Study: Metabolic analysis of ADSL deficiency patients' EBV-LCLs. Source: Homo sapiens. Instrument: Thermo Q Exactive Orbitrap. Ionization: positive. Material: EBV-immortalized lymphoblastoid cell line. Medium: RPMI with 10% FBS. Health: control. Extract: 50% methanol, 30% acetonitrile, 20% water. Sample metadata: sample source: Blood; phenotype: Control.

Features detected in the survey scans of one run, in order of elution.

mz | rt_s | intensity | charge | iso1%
130.008 | 610 | 6.0e5 | - | -
130.060 | 610 | 4.5e5 | - | -
202.180 | 610 | 2.8e5 | - | -
112.039 | 610 | 2.7e5 | - | -
193.059 | 612 | 3.9e5 | - | -
344.228 | 612 | 3.5e5 | - | -
80.049 | 612 | 3.4e5 | - | -
210.085 | 612 | 1.6e5 | - | -
85.052 | 613 | 1.9e5 | - | -
250.025 | 613 | 1.6e5 | - | -
85.029 | 613 | 1.6e5 | - | -
207.014 | 613 | 1.6e5 | - | -
75.031 | 613 | 1.6e5 | - | -
146.645 | 613 | 1.3e5 | - | -
340.153 | 614 | 5.9e5 | - | -
267.077 | 614 | 1.5e5 | - | -
483.179 | 614 | 1.4e5 | - | -
91.980 | 614 | 1.3e5 | - | -
130.044 | 615 | 1.0e6 | - | -
337.109 | 615 | 1.0e6 | - | -
130.036 | 615 | 8.1e5 | - | -
130.008 | 617 | 5.9e5 | - | -
423.183 | 617 | 5.2e5 | - | -
147.046 | 617 | 4.8e5 | - | -
130.024 | 617 | 2.9e5 | - | -
226.050 | 617 | 2.6e5 | - | -
107.060 | 617 | 2.4e5 | - | -
116.034 | 618 | 1.1e6 | - | -
81.045 | 618 | 6.4e5 | - | -
134.058 | 618 | 2.1e5 | - | -
172.074 | 618 | 1.6e5 | - | -
88.039 | 618 | 1.4e5 | - | -
149.077 | 618 | 1.3e5 | - | -
74.024 | 618 | 1.1e5 | - | -
236.081 | 618 | 1.0e5 | - | -
86.060 | 619 | 1.0e6 | - | -
87.055 | 619 | 9.2e5 | - | -
205.144 | 619 | 3.5e5 | - | -
123.040 | 619 | 3.3e5 | - | -
146.165 | 619 | 3.1e5 | - | -
198.124 | 619 | 2.3e5 | - | -
88.076 | 620 | 1.1e6 | - | -
339.621 | 620 | 3.2e5 | - | -
513.127 | 620 | 3.1e5 | - | -
130.011 | 620 | 3.1e5 | - | -
300.202 | 620 | 2.4e5 | - | -
157.061 | 620 | 2.3e5 | - | -
177.025 | 622 | 1.1e6 | - | -
345.076 | 622 | 4.7e5 | - | -
323.094 | 622 | 4.1e5 | - | -
301.112 | 622 | 4.0e5 | - | -
499.111 | 622 | 1.9e5 | - | -
331.060 | 622 | 1.6e5 | - | -
365.105 | 623 | 5.0e5 | - | -
193.144 | 623 | 3.8e5 | - | -
112.087 | 623 | 3.5e5 | - | -
388.112 | 623 | 3.3e5 | - | -
252.997 | 623 | 3.1e5 | - | -
178.059 | 623 | 2.8e5 | - | -
656.252 | 623 | 2.7e5 | - | -
245.150 | 623 | 2.0e5 | - | -
252.048 | 623 | 1.9e5 | - | -
173.092 | 623 | 1.7e5 | - | -
427.154 | 623 | 1.7e5 | - | -
200.128 | 623 | 1.7e5 | - | -
403.131 | 623 | 1.5e5 | - | -
156.138 | 623 | 1.5e5 | - | -
217.118 | 623 | 1.5e5 | - | -
251.070 | 623 | 1.4e5 | - | -
131.118 | 624 | 3.8e5 | - | -
190.127 | 624 | 3.8e5 | - | -
576.193 | 624 | 3.4e5 | - | -
190.098 | 624 | 2.3e5 | - | -
202.107 | 624 | 2.2e5 | - | -
200.173 | 624 | 2.1e5 | - | -
145.134 | 624 | 2.0e5 | - | -
151.033 | 624 | 1.6e5 | - | -
218.102 | 624 | 1.5e5 | - | -
111.044 | 624 | 1.5e5 | - | -
231.033 | 624 | 1.2e5 | - | -
166.086 | 624 | 8.9e4 | - | -
135.102 | 626 | 1.8e5 | - | -
213.022 | 626 | 1.7e5 | - | -
168.066 | 626 | 1.6e5 | - | -
213.124 | 626 | 1.5e5 | - | -
208.108 | 626 | 1.3e5 | - | -
168.123 | 626 | 1.1e5 | - | -
155.118 | 626 | 8.9e4 | - | -
82.065 | 626 | 8.3e4 | - | -
104.067 | 627 | 3.0e5 | - | -
104.060 | 627 | 2.4e5 | - | -
174.087 | 627 | 2.1e5 | - | -
360.150 | 627 | 1.3e5 | - | -
123.092 | 627 | 1.2e5 | - | -
216.123 | 627 | 1.1e5 | - | -
222.170 | 627 | 1.1e5 | - | -
228.269 | 627 | 1.1e5 | - | -
180.159 | 627 | 1.0e5 | - | -
170.129 | 627 | 1.0e5 | - | -
105.077 | 627 | 1.0e5 | - | -
